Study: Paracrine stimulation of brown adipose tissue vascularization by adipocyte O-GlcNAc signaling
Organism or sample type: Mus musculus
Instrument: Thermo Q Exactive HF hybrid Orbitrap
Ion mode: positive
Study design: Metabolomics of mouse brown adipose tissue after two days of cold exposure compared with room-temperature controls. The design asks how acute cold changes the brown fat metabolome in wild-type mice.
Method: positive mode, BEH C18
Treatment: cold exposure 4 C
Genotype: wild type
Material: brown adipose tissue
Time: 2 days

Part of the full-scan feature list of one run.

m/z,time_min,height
161.0123,6.47,1.2e6
87.0805,6.48,2.5e6
229.1411,6.49,2.3e6
143.9591,6.49,1.7e6
143.1432,6.49,8.6e5
167.1619,6.49,6.7e5
132.9584,6.50,3.0e6
84.9598,6.51,5.0e6
152.9694,6.52,7.0e5
290.1783,6.54,3.5e5
73.0649,6.55,3.6e6
118.9791,6.55,1.0e6
181.0861,6.55,3.5e5
134.9966,6.57,7.7e5
225.1098,6.61,5.0e5
159.1170,6.61,3.9e5
203.1280,6.61,3.3e5
177.0912,6.62,4.6e5
91.0391,6.63,1.7e6
163.0755,6.63,4.7e5
261.1097,6.63,3.7e5
163.9767,6.64,4.6e6
325.2483,6.64,3.2e5
212.1646,6.65,7.3e5
230.1751,6.65,5.5e5
102.9704,6.66,4.6e5
141.9588,6.68,3.5e6
143.9591,6.68,1.8e6
241.1410,6.69,5.4e5
132.9584,6.70,2.9e6
229.1411,6.70,2.4e6
187.1331,6.70,3.5e5
134.9966,6.71,8.3e5
84.9598,6.72,5.1e6
214.1803,6.72,3.7e6
268.1883,6.72,1.1e6
236.1622,6.72,1.0e6
125.9864,6.72,4.5e5
399.1777,6.72,3.4e5
161.0123,6.73,1.4e6
209.1174,6.73,6.1e5
163.0755,6.74,3.4e6
141.9587,6.75,3.7e6
132.9584,6.75,2.9e6
144.1384,6.75,1.2e6
136.9543,6.75,4.5e5
149.0963,6.76,2.5e6
229.1411,6.76,2.4e6
91.0390,6.76,1.6e6
337.1980,6.76,1.2e6
166.9850,6.77,8.8e5
191.1068,6.77,4.6e5
248.1678,6.78,4.7e6
216.1958,6.78,1.9e6
143.9591,6.78,1.8e6
150.1126,6.78,1.5e6
107.0856,6.78,1.0e6
231.1413,6.78,8.3e5
238.1777,6.78,8.0e5
73.0648,6.79,3.6e6
290.2687,6.79,5.3e5
73.0649,6.80,3.7e6
239.1278,6.83,2.7e6
176.9847,6.83,6.2e5
284.1855,6.83,4.3e5
164.0788,6.83,3.2e5
257.2223,6.85,6.2e5
202.2167,6.86,5.3e5
168.9805,6.86,3.3e5
161.0123,6.87,1.5e6
199.0756,6.87,4.0e5
118.0863,6.88,2.6e6
149.9721,6.91,4.2e5
228.1958,6.92,9.3e5
248.1645,6.92,6.8e5
250.1776,6.92,4.0e5
270.1463,6.92,3.4e5
125.9863,6.93,5.4e5
153.1275,6.93,3.7e5
149.0234,6.94,3.4e6
177.0547,6.94,2.6e6
245.0784,6.94,2.5e6
223.0966,6.94,1.7e6
347.2214,6.95,9.1e5
232.1907,6.96,3.2e6
254.1726,6.96,1.5e6
184.1698,6.96,5.0e5
143.9591,6.97,1.9e6
127.0347,6.97,5.7e5
125.9864,6.97,5.0e5
116.9860,6.98,4.0e6
134.9965,6.99,9.5e5
181.1224,7.00,6.0e5
199.1330,7.00,4.2e5
221.1149,7.00,3.3e5
244.2270,7.02,6.1e5
230.2114,7.02,5.0e5
183.1170,7.03,4.6e5
241.1198,7.03,4.5e5
115.0367,7.04,3.9e5
73.0649,7.05,3.6e6
307.0962,7.06,5.9e5
213.1486,7.06,4.8e5
134.9965,7.09,8.8e5
229.1410,7.10,2.6e6
180.1360,7.10,1.1e6
125.9863,7.10,5.6e5
245.1147,7.12,3.6e6
240.1595,7.12,2.5e6
107.0492,7.12,6.5e5
307.0851,7.12,5.4e5
225.1486,7.12,4.5e5
318.2789,7.12,3.8e5
247.1304,7.12,3.3e5
226.1802,7.13,5.1e6
266.1725,7.13,2.6e6
140.0684,7.13,4.1e5
268.1542,7.14,4.9e5
332.2209,7.15,1.2e6
134.9965,7.16,9.1e5
229.1410,7.17,2.9e6
143.9591,7.17,2.0e6
274.1834,7.17,1.8e6
235.1304,7.17,6.5e5
195.1381,7.17,6.2e5
195.1017,7.17,5.8e5
316.1938,7.17,5.5e5
255.1592,7.17,4.7e5
116.9860,7.18,4.3e6
382.1541,7.18,8.9e5
282.2037,7.19,4.6e6
250.1776,7.19,3.2e6
91.0390,7.19,1.7e6
179.1068,7.19,1.3e6
193.1589,7.19,5.5e5
211.1693,7.19,5.4e5
273.2534,7.19,4.5e5
253.1069,7.20,9.9e5
125.9863,7.20,6.8e5
235.0964,7.20,4.6e5
229.1409,7.21,2.9e6
89.0598,7.21,7.1e5
275.0888,7.21,6.1e5
103.0754,7.22,2.0e6
199.1306,7.22,1.5e6
85.0648,7.22,4.6e5
141.0887,7.22,4.1e5
509.3528,7.23,8.0e5
279.0931,7.24,1.0e6
125.9863,7.24,6.8e5
174.1278,7.24,4.5e5
203.1068,7.24,3.7e5
504.3214,7.25,3.7e5
274.1834,7.26,2.3e6
210.1489,7.26,2.3e6
143.9591,7.27,2.1e6
232.1308,7.27,8.6e5
193.1225,7.27,6.6e5
334.2364,7.27,4.3e5
229.1410,7.28,2.8e6
225.1486,7.28,1.5e6
247.1304,7.28,4.2e5
194.1177,7.28,3.3e5
224.1282,7.29,4.3e5
376.2592,7.30,8.3e5
393.2858,7.30,8.0e5
398.2413,7.30,5.1e5
116.9860,7.32,4.3e6
134.9966,7.32,9.3e5
225.1963,7.33,1.5e6
121.0650,7.35,3.7e6
251.0935,7.35,9.2e5
240.1959,7.35,8.0e5
222.0538,7.35,5.7e5
221.0536,7.35,4.5e5
267.1227,7.36,5.1e6
105.0700,7.36,4.8e6
790.3795,7.36,4.8e6
222.0727,7.36,4.1e6
795.3349,7.36,3.3e6
425.1361,7.36,2.7e6
231.0779,7.36,2.1e6
406.1536,7.36,2.1e6
136.0840,7.36,1.7e6
213.0674,7.36,1.7e6
472.1182,7.36,1.2e6
487.1053,7.36,1.2e6
369.1696,7.36,1.2e6
281.1019,7.36,8.8e5
415.1399,7.36,8.6e5
489.2276,7.36,7.7e5
471.1330,7.36,7.4e5
414.1396,7.36,7.3e5
96.7936,7.36,6.7e5
91.0543,7.36,5.4e5
93.0700,7.36,5.3e5
811.3094,7.36,5.0e5
147.0654,7.36,4.8e5
96.7946,7.36,4.7e5
462.2489,7.36,4.6e5
